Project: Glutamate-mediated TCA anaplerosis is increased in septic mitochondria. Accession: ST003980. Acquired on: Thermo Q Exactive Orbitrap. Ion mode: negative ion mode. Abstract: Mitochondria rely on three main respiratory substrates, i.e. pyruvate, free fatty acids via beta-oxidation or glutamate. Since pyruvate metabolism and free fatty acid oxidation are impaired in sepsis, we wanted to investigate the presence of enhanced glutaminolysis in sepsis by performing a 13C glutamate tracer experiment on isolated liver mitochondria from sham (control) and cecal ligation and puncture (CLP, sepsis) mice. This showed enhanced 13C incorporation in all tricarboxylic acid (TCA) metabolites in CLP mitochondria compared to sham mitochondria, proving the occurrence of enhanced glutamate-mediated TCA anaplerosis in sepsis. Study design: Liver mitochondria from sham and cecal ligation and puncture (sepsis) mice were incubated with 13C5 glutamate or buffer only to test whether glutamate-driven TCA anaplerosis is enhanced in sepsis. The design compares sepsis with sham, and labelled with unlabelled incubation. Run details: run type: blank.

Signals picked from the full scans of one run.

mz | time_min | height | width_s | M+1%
344.245 | 27.99 | 1.5e6 | 7 | 20
455.387 | 27.99 | 8.9e5 | 51 | 32
540.465 | 27.99 | 3.5e5 | 7 | 35
342.229 | 27.99 | 3.3e5 | 13 | -
610.591 | 28.00 | 9.6e5 | 41 | -
100.077 | 28.00 | 1.6e5 | 13 | -
339.244 | 28.00 | 1.6e5 | 13 | -
494.398 | 28.01 | 4.0e5 | 7 | 33
172.966 | 28.01 | 3.0e5 | 179 | -
362.282 | 28.01 | 2.8e5 | 6 | -
255.227 | 28.02 | 1.7e6 | 8 | -
317.245 | 28.02 | 4.6e5 | 7 | -
513.466 | 28.02 | 2.5e5 | 7 | -
353.246 | 28.02 | 1.9e5 | 13 | -
467.351 | 28.03 | 5.3e5 | 9 | 38
257.224 | 28.03 | 4.1e5 | 6 | -
663.569 | 28.03 | 1.6e5 | 10 | -
443.306 | 28.04 | 1.6e5 | 14 | -
226.182 | 28.05 | 3.2e5 | 11 | -
591.406 | 28.05 | 2.3e5 | 7 | -
315.155 | 28.05 | 1.9e5 | 5 | -
314.198 | 28.05 | 1.8e5 | 15 | -
488.409 | 28.05 | 1.8e5 | 6 | -
394.184 | 28.06 | 1.6e6 | 6 | 21
298.203 | 28.06 | 1.4e6 | 11 | -
298.164 | 28.06 | 4.1e5 | 6 | -
412.269 | 28.06 | 3.7e5 | 5 | 23
565.346 | 28.06 | 2.7e5 | 5 | -
515.408 | 28.06 | 2.5e5 | 6 | 42
284.185 | 28.06 | 2.3e5 | 6 | -
172.135 | 28.06 | 1.9e5 | 7 | -
572.503 | 28.06 | 1.7e5 | 6 | -
476.187 | 28.06 | 1.7e5 | 5 | -
352.172 | 28.06 | 1.5e5 | 6 | -
508.400 | 28.07 | 1.9e6 | 6 | 32
126.129 | 28.07 | 1.6e6 | 5 | 7
483.343 | 28.07 | 1.1e6 | 5 | 33
486.418 | 28.07 | 8.9e5 | 6 | 33
562.453 | 28.07 | 4.9e5 | 6 | 38
306.208 | 28.07 | 3.9e5 | 28 | -
325.149 | 28.07 | 3.6e5 | 9 | -
383.256 | 28.07 | 3.0e5 | 10 | -
483.154 | 28.07 | 2.7e5 | 11 | -
461.361 | 28.07 | 2.6e5 | 4 | -
531.403 | 28.07 | 2.3e5 | 4 | -
356.206 | 28.07 | 2.0e5 | 6 | -
255.249 | 28.07 | 1.9e5 | 11 | -
288.136 | 28.07 | 1.7e5 | 4 | -
590.403 | 28.08 | 5.6e5 | 6 | -
611.594 | 28.08 | 4.0e5 | 38 | -
786.619 | 28.08 | 1.5e5 | 5 | -
556.460 | 28.09 | 2.3e5 | 10 | -
292.156 | 28.09 | 1.9e5 | 5 | -
237.118 | 28.09 | 1.7e5 | 6 | -
220.171 | 28.10 | 1.6e5 | 6 | -
359.085 | 28.11 | 1.6e5 | 38 | -
299.207 | 28.12 | 2.3e5 | 11 | -
340.306 | 28.12 | 2.0e5 | 11 | -
370.261 | 28.12 | 1.9e5 | 6 | -
280.193 | 28.13 | 8.5e5 | 10 | 18
356.245 | 28.13 | 5.1e5 | 6 | -
180.103 | 28.13 | 2.4e5 | 7 | -
250.182 | 28.13 | 2.4e5 | 9 | -
431.343 | 28.13 | 1.7e5 | 35 | -
337.287 | 28.14 | 2.3e6 | 10 | 20
315.266 | 28.14 | 1.2e6 | 10 | 21
395.245 | 28.14 | 5.0e5 | 7 | 30
284.224 | 28.14 | 3.3e5 | 17 | -
287.224 | 28.14 | 1.9e5 | 10 | -
290.177 | 28.15 | 9.9e5 | 6 | 19
277.145 | 28.15 | 5.6e5 | 6 | 21
395.366 | 28.15 | 1.6e5 | 19 | -
463.114 | 28.15 | 1.5e5 | 55 | -
419.240 | 28.16 | 1.9e6 | 70 | 25
206.156 | 28.16 | 9.6e5 | 7 | -
285.117 | 28.16 | 4.6e5 | 6 | -
341.180 | 28.16 | 2.5e5 | 10 | -
254.214 | 28.16 | 2.2e5 | 7 | -
521.139 | 28.16 | 2.1e5 | 28 | -
255.213 | 28.16 | 2.0e5 | 10 | -
351.302 | 28.16 | 1.9e5 | 7 | -
501.244 | 28.16 | 1.8e5 | 46 | -
505.340 | 28.16 | 1.7e5 | 5 | -
125.036 | 28.16 | 1.6e5 | 16 | -
485.398 | 28.17 | 3.3e5 | 31 | -
233.156 | 28.17 | 3.1e5 | 6 | -
119.025 | 28.17 | 1.6e5 | 15 | -
538.449 | 28.17 | 1.5e5 | 38 | -
435.288 | 28.18 | 2.8e5 | 6 | -
296.188 | 28.18 | 1.6e5 | 11 | -
284.268 | 28.19 | 2.4e6 | 145 | -
193.124 | 28.19 | 1.2e6 | 7 | 15
461.117 | 28.19 | 7.1e5 | 61 | -
211.135 | 28.19 | 6.5e5 | 134 | -
365.246 | 28.19 | 4.6e5 | 7 | -
651.605 | 28.19 | 3.2e5 | 23 | -
255.125 | 28.19 | 2.5e5 | 10 | -
241.073 | 28.19 | 2.4e5 | 15 | -
256.248 | 28.19 | 2.2e5 | 6 | -
281.122 | 28.19 | 2.0e5 | 10 | -
245.156 | 28.19 | 2.0e5 | 7 | -
207.159 | 28.19 | 1.7e5 | 6 | -
255.263 | 28.19 | 1.5e5 | 6 | -
184.008 | 28.19 | 1.5e5 | 8 | -
368.245 | 28.19 | 2.9e5 | 20 | -
439.319 | 28.19 | 1.8e5 | 10 | -
309.120 | 28.19 | 1.8e5 | 9 | -
942.858 | 28.19 | 1.5e5 | 36 | -
300.219 | 28.20 | 2.7e5 | 9 | -
435.364 | 28.20 | 1.5e5 | 68 | -
307.079 | 28.21 | 2.0e5 | 7 | -
72.738 | 28.21 | 1.6e5 | 28 | -
293.188 | 28.22 | 2.3e5 | 13 | -
327.219 | 28.22 | 1.7e5 | 17 | -
339.244 | 28.23 | 3.1e5 | 11 | -
313.250 | 28.23 | 2.2e5 | 12 | -
256.230 | 28.24 | 7.8e5 | 6 | -
281.224 | 28.24 | 3.4e5 | 8 | 25
279.161 | 28.24 | 1.7e5 | 9 | -
297.219 | 28.25 | 7.8e5 | 8 | 21
558.486 | 28.25 | 2.0e5 | 31 | -
341.245 | 28.25 | 1.6e5 | 6 | -
381.277 | 28.27 | 2.3e6 | 5 | 25
241.182 | 28.27 | 8.2e5 | 9 | -
292.193 | 28.27 | 3.9e5 | 5 | -
469.439 | 28.27 | 3.9e5 | 66 | -
275.166 | 28.27 | 1.6e5 | 6 | -
357.175 | 28.28 | 2.9e5 | 9 | -
255.162 | 28.28 | 1.7e5 | 9 | -
255.193 | 28.28 | 1.7e5 | 11 | -
171.139 | 28.29 | 8.8e5 | 9 | 10
255.123 | 28.29 | 2.3e5 | 10 | -
359.185 | 28.29 | 1.8e5 | 6 | -
256.244 | 28.30 | 5.0e5 | 4 | -
369.277 | 28.30 | 2.5e5 | 7 | -
299.027 | 28.30 | 2.4e5 | 8 | -
359.048 | 28.30 | 1.9e5 | 4 | -
326.307 | 28.31 | 3.9e6 | 7 | 21
312.266 | 28.31 | 2.6e5 | 6 | -
409.214 | 28.31 | 2.1e5 | 5 | -
439.356 | 28.31 | 1.9e5 | 16 | -
229.181 | 28.31 | 1.8e5 | 8 | -
230.156 | 28.32 | 1.5e5 | 3 | -
387.243 | 28.32 | 1.5e5 | 9 | -
254.050 | 28.32 | 1.5e5 | 18 | -
427.356 | 28.33 | 1.2e6 | 32 | 28
271.192 | 28.33 | 1.2e6 | 5 | 17
279.245 | 28.33 | 5.0e5 | 9 | -
253.182 | 28.33 | 2.9e5 | 10 | -
408.311 | 28.33 | 1.7e5 | 8 | -
561.488 | 28.35 | 2.6e5 | 51 | -
418.282 | 28.35 | 1.9e5 | 10 | -
213.075 | 28.35 | 1.7e5 | 22 | -
351.266 | 28.36 | 5.3e5 | 15 | -
269.132 | 28.36 | 4.1e5 | 5 | -
296.187 | 28.36 | 2.1e5 | 10 | -
893.675 | 28.36 | 1.8e5 | 40 | -
421.272 | 28.36 | 1.7e5 | 7 | -
608.490 | 28.36 | 1.7e5 | 5 | -
113.025 | 28.36 | 1.5e5 | 5 | -
339.244 | 28.37 | 2.9e5 | 8 | -
742.620 | 28.38 | 3.7e5 | 6 | -
353.180 | 28.38 | 2.3e5 | 13 | -
96.009 | 28.38 | 1.9e5 | 65 | -
819.691 | 28.39 | 3.3e5 | 5 | -
352.250 | 28.39 | 2.8e5 | 12 | -
808.731 | 28.39 | 1.7e5 | 7 | -
352.269 | 28.39 | 1.5e5 | 13 | -
614.501 | 28.39 | 1.5e5 | 6 | -
491.348 | 28.40 | 6.6e5 | 6 | 27
410.342 | 28.40 | 2.1e5 | 7 | -
324.225 | 28.40 | 1.9e5 | 38 | -
542.481 | 28.40 | 1.9e5 | 9 | -
255.262 | 28.40 | 1.8e5 | 13 | -
192.140 | 28.40 | 7.2e5 | 9 | 16
741.617 | 28.40 | 5.7e5 | 8 | -
358.261 | 28.40 | 3.0e5 | 7 | -
243.198 | 28.40 | 2.9e5 | 8 | -
337.250 | 28.40 | 2.7e5 | 7 | -
279.208 | 28.40 | 2.3e5 | 13 | -
692.559 | 28.40 | 2.1e5 | 4 | -
254.214 | 28.40 | 2.1e5 | 12 | -
172.135 | 28.41 | 8.2e5 | 6 | -
687.566 | 28.41 | 4.2e5 | 6 | 49
364.211 | 28.41 | 4.2e5 | 6 | -
597.559 | 28.41 | 4.0e5 | 15 | 37
680.595 | 28.41 | 3.9e5 | 6 | 45
554.481 | 28.41 | 3.6e5 | 7 | -
807.728 | 28.41 | 3.5e5 | 7 | -
255.199 | 28.41 | 3.2e5 | 11 | -
255.189 | 28.41 | 1.9e5 | 9 | -
226.182 | 28.42 | 5.7e5 | 6 | -
255.218 | 28.42 | 4.4e5 | 25 | -
535.463 | 28.42 | 4.4e5 | 25 | -
255.125 | 28.42 | 3.3e5 | 18 | -
463.319 | 28.42 | 2.1e5 | 6 | -
212.166 | 28.43 | 4.3e5 | 7 | -
182.155 | 28.43 | 2.7e5 | 9 | -
659.537 | 28.43 | 2.5e5 | 5 | -
560.431 | 28.43 | 2.4e5 | 6 | -
338.235 | 28.43 | 2.0e5 | 19 | -
333.219 | 28.43 | 1.9e5 | 5 | -
291.161 | 28.43 | 1.6e5 | 31 | -
95.025 | 28.43 | 1.5e5 | 30 | -
403.298 | 28.43 | 1.5e5 | 6 | -
277.145 | 28.44 | 2.1e6 | 5 | 20
73.030 | 28.44 | 7.9e5 | 10 | -
614.483 | 28.44 | 3.6e5 | 6 | -
366.196 | 28.44 | 3.3e5 | 5 | -
255.274 | 28.44 | 3.3e5 | 7 | -
315.138 | 28.44 | 3.0e5 | 5 | -
255.192 | 28.44 | 2.2e5 | 10 | -
173.938 | 28.44 | 2.0e5 | 30 | -
359.256 | 28.44 | 1.7e5 | 7 | -
215.166 | 28.45 | 6.3e5 | 9 | -
335.271 | 28.45 | 2.1e5 | 10 | -
405.225 | 28.45 | 1.9e5 | 27 | -
369.186 | 28.45 | 1.6e5 | 6 | -
615.459 | 28.46 | 9.4e5 | 51 | -
256.426 | 28.46 | 1.9e5 | 33 | -
308.200 | 28.47 | 4.0e5 | 7 | -
276.198 | 28.47 | 3.7e5 | 15 | -
353.282 | 28.47 | 3.4e5 | 10 | -
437.327 | 28.47 | 3.2e5 | 51 | -
612.533 | 28.47 | 2.5e5 | 50 | -
462.117 | 28.47 | 2.3e5 | 38 | -
842.588 | 28.47 | 2.2e5 | 6 | -
417.360 | 28.47 | 2.0e5 | 20 | -
119.025 | 28.47 | 1.6e5 | 12 | -
249.154 | 28.48 | 8.1e5 | 17 | 20
402.324 | 28.48 | 4.1e5 | 60 | -
348.219 | 28.48 | 3.9e5 | 7 | -
128.036 | 28.48 | 3.8e5 | 3 | -
289.088 | 28.48 | 2.5e5 | 5 | -
445.358 | 28.48 | 2.1e5 | 22 | -
208.098 | 28.48 | 2.0e5 | 6 | -
119.035 | 28.48 | 1.9e5 | 27 | -
237.223 | 28.48 | 1.8e5 | 17 | -
248.081 | 28.49 | 1.0e6 | 15 | -
665.621 | 28.49 | 4.7e5 | 21 | 49
254.050 | 28.49 | 2.1e5 | 33 | -
598.543 | 28.49 | 2.0e5 | 38 | -
555.475 | 28.49 | 1.6e5 | 5 | -
534.460 | 28.50 | 2.0e6 | 48 | -
655.628 | 28.50 | 1.4e6 | 56 | 19
811.675 | 28.50 | 5.3e5 | 43 | -
414.360 | 28.50 | 5.3e5 | 45 | -
613.554 | 28.50 | 2.2e5 | 11 | -
72.739 | 28.50 | 1.9e5 | 25 | -
184.008 | 28.50 | 1.7e5 | 17 | -
367.261 | 28.51 | 2.6e6 | 6 | -
497.169 | 28.51 | 1.5e6 | 14 | 31
513.482 | 28.51 | 8.7e5 | 37 | 16
516.429 | 28.51 | 2.7e5 | 9 | -
288.219 | 28.52 | 4.6e5 | 5 | -
291.210 | 28.52 | 2.2e5 | 29 | -
311.133 | 28.52 | 1.5e5 | 5 | -
256.230 | 28.53 | 1.1e6 | 10 | -
445.201 | 28.53 | 5.6e5 | 5 | 29
258.244 | 28.53 | 4.8e5 | 48 | -
519.151 | 28.53 | 3.4e5 | 13 | -
250.182 | 28.53 | 1.9e5 | 13 | -
616.463 | 28.54 | 4.1e5 | 36 | -
641.420 | 28.54 | 4.0e5 | 5 | -
540.465 | 28.54 | 2.8e5 | 9 | -
285.272 | 28.54 | 2.6e5 | 77 | -
421.156 | 28.54 | 2.5e5 | 5 | -
483.418 | 28.54 | 2.4e5 | 26 | -
415.364 | 28.54 | 1.8e5 | 21 | -
539.506 | 28.55 | 4.9e5 | 44 | -
397.109 | 28.55 | 3.8e5 | 6 | -
283.240 | 28.55 | 2.5e5 | 7 | -
679.636 | 28.55 | 2.3e5 | 10 | -
220.084 | 28.55 | 2.2e5 | 18 | -
470.406 | 28.55 | 2.2e5 | 22 | -
256.231 | 28.56 | 8.2e5 | 10 | -
365.238 | 28.56 | 2.9e5 | 38 | -
99.009 | 28.56 | 2.4e5 | 28 | -
484.402 | 28.56 | 1.6e5 | 50 | -
253.218 | 28.57 | 2.4e5 | 37 | -
808.731 | 28.57 | 2.3e5 | 6 | -
118.041 | 28.57 | 2.2e5 | 36 | -
213.075 | 28.57 | 1.7e5 | 9 | -
809.752 | 28.57 | 1.6e5 | 26 | -
110.025 | 28.57 | 1.6e5 | 52 | -
441.335 | 28.58 | 4.1e5 | 6 | 33
311.224 | 28.58 | 4.0e5 | 15 | -
293.177 | 28.58 | 2.3e5 | 34 | -
102.056 | 28.58 | 1.9e5 | 17 | -
665.584 | 28.58 | 1.7e5 | 8 | -
281.176 | 28.59 | 2.1e5 | 8 | -
595.543 | 28.59 | 1.6e5 | 33 | -
741.618 | 28.60 | 4.4e5 | 8 | 53
359.292 | 28.60 | 2.3e5 | 15 | -
687.566 | 28.60 | 1.9e5 | 7 | 60
255.241 | 28.60 | 3.6e6 | 5 | -
469.403 | 28.60 | 7.4e5 | 28 | -
491.348 | 28.60 | 4.1e5 | 6 | -
248.583 | 28.60 | 3.5e5 | 8 | -
327.219 | 28.60 | 3.3e5 | 7 | -
281.163 | 28.60 | 2.0e5 | 96 | -
807.728 | 28.61 | 5.1e5 | 7 | -
257.177 | 28.61 | 3.0e5 | 7 | -
254.682 | 28.61 | 2.0e5 | 19 | -
255.789 | 28.61 | 1.8e5 | 19 | -
209.167 | 28.61 | 1.5e5 | 79 | -
555.512 | 28.61 | 1.5e5 | 14 | -
315.255 | 28.62 | 1.0e6 | 47 | -
309.242 | 28.62 | 6.4e5 | 17 | 22
311.308 | 28.62 | 5.3e5 | 7 | -
313.192 | 28.62 | 4.6e5 | 41 | -
258.241 | 28.62 | 4.1e5 | 37 | -
315.138 | 28.62 | 3.5e5 | 5 | -
315.189 | 28.62 | 1.8e5 | 26 | -
445.321 | 28.62 | 1.7e5 | 6 | -
340.211 | 28.63 | 6.2e5 | 21 | 22
308.224 | 28.63 | 4.8e5 | 6 | -
285.208 | 28.63 | 3.8e5 | 6 | -
413.303 | 28.63 | 1.8e5 | 22 | -
255.281 | 28.63 | 1.8e5 | 19 | -
377.230 | 28.63 | 1.6e5 | 68 | -
267.197 | 28.63 | 1.5e5 | 8 | -
351.222 | 28.64 | 5.7e5 | 49 | 27
214.145 | 28.64 | 3.6e5 | 4 | -
553.460 | 28.64 | 3.3e5 | 6 | -
256.226 | 28.64 | 2.5e5 | 15 | -
237.223 | 28.64 | 2.5e5 | 21 | -
808.748 | 28.64 | 2.4e5 | 19 | -
114.020 | 28.64 | 1.8e5 | 36 | -
257.243 | 28.64 | 1.7e5 | 10 | -
479.314 | 28.64 | 1.7e5 | 5 | -
347.235 | 28.64 | 1.6e5 | 11 | -
367.261 | 28.65 | 3.7e6 | 6 | 21
279.208 | 28.65 | 8.2e5 | 7 | 24
556.460 | 28.65 | 3.4e5 | 7 | -
223.182 | 28.65 | 3.0e5 | 6 | -
357.240 | 28.65 | 2.0e5 | 7 | -
168.103 | 28.65 | 1.9e5 | 8 | -
443.306 | 28.65 | 1.7e5 | 6 | -
333.196 | 28.65 | 1.7e5 | 4 | -
723.516 | 28.65 | 1.7e5 | 13 | -
609.522 | 28.65 | 1.6e5 | 5 | -
255.187 | 28.65 | 1.6e5 | 27 | -
812.678 | 28.66 | 3.2e5 | 44 | -
148.053 | 28.66 | 2.8e5 | 7 | -
675.532 | 28.66 | 2.6e5 | 6 | -
389.259 | 28.66 | 1.9e5 | 6 | -
164.036 | 28.66 | 1.6e5 | 82 | -
342.229 | 28.66 | 1.5e5 | 19 | -
309.154 | 28.67 | 2.0e6 | 7 | 24
323.221 | 28.67 | 6.4e5 | 53 | -
283.192 | 28.67 | 3.1e5 | 15 | -
399.267 | 28.67 | 2.2e5 | 7 | -
467.351 | 28.67 | 1.5e5 | 10 | -
338.240 | 28.68 | 3.7e6 | 56 | 10
320.224 | 28.68 | 2.6e5 | 9 | -
263.213 | 28.68 | 2.0e5 | 8 | -
176.036 | 28.68 | 1.9e5 | 26 | -
108.046 | 28.68 | 1.7e5 | 18 | -
138.020 | 28.68 | 1.6e5 | 9 | -
111.009 | 28.68 | 1.6e5 | 23 | -
129.020 | 28.68 | 1.5e5 | 30 | -
276.161 | 28.69 | 8.3e5 | 6 | 15
204.176 | 28.69 | 7.3e5 | 6 | -
367.192 | 28.69 | 3.7e5 | 6 | -
321.135 | 28.69 | 3.3e5 | 6 | -
301.239 | 28.69 | 2.4e5 | 41 | -
116.036 | 28.70 | 1.8e5 | 35 | -
98.025 | 28.70 | 1.6e5 | 94 | -
385.272 | 28.70 | 1.6e5 | 14 | -
95.025 | 28.70 | 1.6e5 | 7 | -
302.234 | 28.71 | 1.7e6 | 6 | 15
355.196 | 28.71 | 2.1e5 | 11 | -
229.182 | 28.71 | 1.8e5 | 7 | -
381.263 | 28.72 | 2.7e5 | 51 | -
178.051 | 28.72 | 2.2e5 | 14 | -
255.262 | 28.72 | 2.1e5 | 7 | -
588.489 | 28.72 | 1.7e5 | 32 | -
103.040 | 28.73 | 3.2e6 | 8 | -
254.682 | 28.73 | 1.8e5 | 14 | -
418.309 | 28.73 | 1.7e5 | 4 | -
663.568 | 28.73 | 1.5e5 | 9 | -
255.245 | 28.74 | 8.4e5 | 16 | -
298.203 | 28.74 | 5.9e5 | 9 | 24
140.108 | 28.74 | 5.4e5 | 9 | -
287.224 | 28.74 | 3.9e5 | 6 | -
471.407 | 28.74 | 1.8e5 | 35 | -
127.077 | 28.74 | 1.7e5 | 28 | -
255.789 | 28.74 | 1.6e5 | 15 | -
305.250 | 28.74 | 1.5e5 | 67 | -
353.307 | 28.74 | 1.5e5 | 12 | -
255.241 | 28.75 | 3.0e6 | 18 | 21
1013.789 | 28.75 | 2.4e5 | 13 | 57
265.130 | 28.76 | 1.0e6 | 7 | 15
253.143 | 28.76 | 5.0e5 | 7 | 27
325.152 | 28.76 | 3.2e5 | 6 | -
427.319 | 28.76 | 2.0e5 | 7 | -
659.548 | 28.76 | 1.9e5 | 34 | -
367.298 | 28.76 | 1.8e5 | 8 | -
277.146 | 28.76 | 1.7e5 | 9 | -
